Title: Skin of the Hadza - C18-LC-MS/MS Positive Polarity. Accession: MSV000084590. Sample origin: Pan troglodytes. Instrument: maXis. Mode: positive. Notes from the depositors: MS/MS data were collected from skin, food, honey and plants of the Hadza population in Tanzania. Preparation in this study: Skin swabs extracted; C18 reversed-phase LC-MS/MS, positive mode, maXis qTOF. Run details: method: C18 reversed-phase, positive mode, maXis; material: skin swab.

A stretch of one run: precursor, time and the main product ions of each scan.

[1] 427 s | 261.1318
strong (>30%): 242.846 261.131
medium (5-30%): 83.021 90.976 101.061 135.001 139.083 179.995 182.106 202.130 202.164 202.951 209.860

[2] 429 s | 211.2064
strong (>30%): 85.100 95.084 96.089 109.100 113.096 123.118 125.091 127.165 130.101 135.057 135.105 151.096 168.079 169.062 184.145

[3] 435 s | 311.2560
strong (>30%): 109.106 126.983 149.021 182.160 211.167 212.070 251.092 267.283 309.293 311.261
medium (5-30%): 131.105 159.015 224.065 264.288 268.295 309.191

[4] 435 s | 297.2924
strong (>30%): 113.098 179.079 202.861 234.931 238.133 239.137 239.238 240.143 240.248 256.262 257.145 257.257 281.251
medium (5-30%): 187.201 254.316 255.176

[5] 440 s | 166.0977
strong (>30%): 124.087 125.089 166.096
medium (5-30%): 80.945 143.996 148.090
weak (<5%): 120.030

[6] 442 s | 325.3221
strong (>30%): 97.105 119.082 139.074 139.147 155.177 178.122 212.090 265.051 271.135 303.273 323.302 325.323
medium (5-30%): 83.028 85.099 107.088 194.149 245.933 247.110 280.296 281.313 283.269 307.965 323.247
weak (<5%): 173.145

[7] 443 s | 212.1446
strong (>30%): 154.097 212.142
medium (5-30%): 82.065 97.988 170.092 170.941 172.113 186.962 200.810
weak (<5%): 93.928 97.062 169.973 197.932

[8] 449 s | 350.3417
strong (>30%): 350.341
medium (5-30%): 98.986 119.084 128.144 132.987 144.985 152.055 165.114 183.051 185.180 193.186 205.026 213.203 223.146 228.211 240.223 243.212 247.750 249.236 272.997 281.245 289.145 311.207 314.933 315.307 321.319 332.292 348.170

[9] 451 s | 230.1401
strong (>30%): 121.100 141.060 157.073 172.092 189.110 206.004 230.141
weak (<5%): 157.031

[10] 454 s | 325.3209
strong (>30%): 123.115 229.227 255.254 325.321
medium (5-30%): 144.933 211.135 212.075 235.242 239.210 248.126 281.292 323.300

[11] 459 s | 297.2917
strong (>30%): 85.099 97.097 112.963 125.108 139.145 143.018 171.150 193.198 199.151 203.158 212.018 221.229 233.951 253.204 257.244 258.250 293.885 297.291
medium (5-30%): 184.885 226.192 275.256 278.801
weak (<5%): 234.840 241.751 253.097 256.859

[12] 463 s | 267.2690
strong (>30%): 81.068 83.082 95.083 97.098 109.104 111.113 120.971 149.135 152.156 153.163 155.046 168.179 173.101 177.113 185.158 186.114 212.229 221.099 226.150 236.136
medium (5-30%): 85.099 100.955 211.112 212.142 228.278 249.164

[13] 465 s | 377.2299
strong (>30%): 95.084 156.058 156.141 159.121 177.044 183.114 215.133 226.949 284.231 285.134 296.033 317.281 334.140 348.342 349.341 354.825 358.237 377.228
medium (5-30%): 156.177 218.976 228.083 234.977 313.813 360.351
weak (<5%): 361.099 363.293

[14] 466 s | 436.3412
strong (>30%): 98.987 139.049 141.108 183.154 209.044 243.889 301.224 321.313 330.205 348.334 351.261 353.212 360.336 376.832 389.342 394.396 405.312 406.333 407.336
medium (5-30%): 224.074 316.244 406.189 434.420
weak (<5%): 315.149

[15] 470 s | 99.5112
strong (>30%): 84.933 88.002 98.008

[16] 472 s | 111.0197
strong (>30%): 88.001 101.043 106.013 109.016
medium (5-30%): 92.032

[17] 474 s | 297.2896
strong (>30%): 239.237 257.248 297.292
medium (5-30%): 81.067 98.983 103.075 115.113 149.135 166.025 212.185 224.077 225.133 240.085 240.241 260.045 270.154 275.257 278.113 280.193
weak (<5%): 97.111 196.921 279.238

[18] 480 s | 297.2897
strong (>30%): 158.965 162.905 168.956 172.090 219.155 228.022 239.281 240.156 240.251 251.215 257.243 257.917 266.179 271.191 280.209 281.139 297.290
medium (5-30%): 95.082 99.113 173.145 215.891 239.238 251.123 252.875 254.283 273.846 279.096 282.995

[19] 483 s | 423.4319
strong (>30%): 97.099 122.001 125.130 135.973 138.136 146.982 148.960 151.150 172.100 294.266 306.108 313.210 323.172 348.320 365.266 373.785 375.937 378.365 378.427 379.379 385.315 393.348 407.357 408.006 408.392 421.215 421.410 423.433

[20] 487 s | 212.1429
strong (>30%): 122.106 170.098 176.093 195.129 212.146

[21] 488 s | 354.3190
strong (>30%): 101.041 113.079 139.150 140.101 313.303 314.295 331.305 332.307 352.258 354.320
medium (5-30%): 75.025 87.030 89.043 99.061 117.071 129.100 149.072 176.069 230.147 250.176 254.097 257.228 317.210 331.246 331.347 337.112 349.316 352.363

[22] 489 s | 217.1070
strong (>30%): 217.104
medium (5-30%): 84.871 145.074 155.902 157.078 176.946 177.092 196.994

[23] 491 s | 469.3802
strong (>30%): 118.082 136.071 177.990 280.912 428.217 452.328 469.385
medium (5-30%): 158.957 224.071 284.814 287.144 287.175 297.049 303.110 329.262 338.223 357.247 358.944 371.191 379.364 382.892 384.730 424.191 425.855 442.282 460.995 467.167 467.308

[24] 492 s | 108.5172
strong (>30%): 98.010 108.517
medium (5-30%): 75.915 83.787 92.549

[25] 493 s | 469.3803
strong (>30%): 450.845 469.382
medium (5-30%): 108.138 123.115 136.073 137.070 154.095 155.051 218.925 269.867 288.051 301.072 312.922 321.249 336.018 359.298 376.828 380.088 400.809 411.286 425.080 429.103 453.343 466.475 467.145 467.235 467.326 467.424

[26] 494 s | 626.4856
strong (>30%): 89.063 117.088 118.095 133.084 175.102 234.188 253.112 283.260 299.294 300.186 343.026 347.310 360.290 362.944 363.922 370.705 371.225 424.760 434.088 478.789 479.185 487.911 508.438 538.682 584.319 601.671 610.505 626.494

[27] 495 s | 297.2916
strong (>30%): 235.144 239.232 250.144 254.319 257.908 258.256 293.064 297.290
medium (5-30%): 101.069 157.095 179.095 184.048 184.889 191.100 210.224 215.077 224.098 226.063 257.247 260.173 269.181 276.276 279.225 295.273

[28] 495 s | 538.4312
strong (>30%): 124.087 133.994 188.108 232.900 238.166 267.091 268.112 285.116 287.185 290.300 311.994 337.309 343.048 373.942 382.837 388.793 393.204 419.214 445.189 454.652 456.303 494.392 497.057 523.490 529.580 536.382 536.511 538.423

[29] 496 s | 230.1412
strong (>30%): 172.092 230.142
medium (5-30%): 174.109 177.004 184.891 185.892 188.081 190.905 202.085

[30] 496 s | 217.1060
strong (>30%): 157.081 161.085 171.035 171.121 174.952 177.129 217.106
medium (5-30%): 135.922 158.960

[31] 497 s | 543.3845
strong (>30%): 543.390
medium (5-30%): 129.103 145.098 146.053 155.051 173.088 176.080 184.893 206.113 216.104 242.847 294.877 300.810 336.933 341.205 355.274 357.154 373.174 375.293 406.333 406.971 407.336 408.311 424.740 505.676 523.640 538.830 541.408

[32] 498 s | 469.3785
strong (>30%): 467.366 469.381
medium (5-30%): 153.016 173.114 184.939 186.981 190.903 258.115 268.862 269.106 279.165 287.849 299.091 310.903 336.809 345.191 346.822 360.324 377.318 380.379 437.059 466.329 467.248

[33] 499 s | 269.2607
strong (>30%): 86.098 101.061 127.151 139.119 165.081 172.099 175.150 187.115 190.005 207.059 223.140 226.252 227.261 235.117 237.225 241.149 269.262
medium (5-30%): 184.075 226.276

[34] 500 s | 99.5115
strong (>30%): 88.005 89.000 97.007

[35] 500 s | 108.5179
strong (>30%): 102.886

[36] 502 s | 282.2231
strong (>30%): 123.042 282.225
medium (5-30%): 124.043 149.133 150.023 155.106 166.982 176.048 177.121 178.159 181.200 187.120 205.104 224.104 224.142 236.259 241.133 260.982 264.162 265.268 277.921
weak (<5%): 106.031 112.068 233.756

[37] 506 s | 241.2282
strong (>30%): 93.053 113.130 198.229 224.199 226.141 236.234 241.228
medium (5-30%): 183.119

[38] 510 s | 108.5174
strong (>30%): 78.996 99.508
medium (5-30%): 85.817 96.001

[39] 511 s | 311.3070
strong (>30%): 107.966 138.091 170.113 177.052 194.086 201.137 242.850 252.092 264.081 285.913 294.277 311.303
medium (5-30%): 119.148 135.918 209.184 295.287

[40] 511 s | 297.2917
strong (>30%): 184.892 297.291
medium (5-30%): 95.087 176.117 197.158 219.134 231.885 233.887 248.252 255.287 256.139 263.155 267.241 283.176 289.934
weak (<5%): 146.118 158.081 237.262 244.072

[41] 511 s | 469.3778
strong (>30%): 90.976 104.969 107.960 115.075 125.055 183.100 184.885 194.976 195.131 205.189 310.837 314.750 332.253 341.272 343.225 386.741 386.816 429.300 439.131 449.360 452.370 466.342 466.527 466.825 467.369 467.472 467.562 469.375

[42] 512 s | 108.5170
strong (>30%): 91.746

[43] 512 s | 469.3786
strong (>30%): 469.373
medium (5-30%): 89.062 125.057 136.075 162.094 196.082 219.184 244.050 254.103 265.129 265.906 269.152 282.865 284.824 287.175 288.186 331.326 379.364 384.738 406.409 408.320 410.191 423.209 428.193 430.327 449.208 453.161 467.388

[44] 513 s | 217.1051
strong (>30%): 217.104
medium (5-30%): 80.945 101.063 109.097 135.927 158.069 171.090 190.137 190.159 197.030
weak (<5%): 176.051 184.078 213.979

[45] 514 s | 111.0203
strong (>30%): 84.941 84.994 101.009 101.105 106.015 109.016
medium (5-30%): 88.006 100.899 102.930

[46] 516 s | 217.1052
strong (>30%): 217.106
medium (5-30%): 80.947 82.943 90.978 149.084 153.934 157.158 175.094 176.999 201.092

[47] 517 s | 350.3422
strong (>30%): 350.343
medium (5-30%): 97.099 123.119 135.119 139.114 151.150 154.122 182.890 189.116 209.184 210.186 233.191 241.112 252.240 263.229 269.149 279.116 280.263 282.815 287.775 304.257 308.338 321.345 322.165 322.319 323.330 334.805
weak (<5%): 199.168

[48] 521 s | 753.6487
strong (>30%): 388.323 389.323
medium (5-30%): 149.135 184.885 213.157 224.074 238.863 258.988 307.345 334.318 338.345 342.307 342.717 358.937 367.369 372.763 385.224 389.283 391.983 418.399 461.298 463.346 530.761 546.756 563.478 605.677 750.509 751.677

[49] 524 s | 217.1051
strong (>30%): 80.946 82.947 129.112 217.107
medium (5-30%): 90.978 132.988 133.982 174.960 177.953
weak (<5%): 114.938 123.888 148.061

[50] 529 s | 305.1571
strong (>30%): 305.161
medium (5-30%): 180.057 184.885 229.093 235.135 238.906 249.133 258.112 260.132 261.220 282.805 297.275 303.144 303.153 303.164 303.221
weak (<5%): 142.082 242.178 288.186

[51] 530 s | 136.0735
strong (>30%): 136.074
medium (5-30%): 117.959
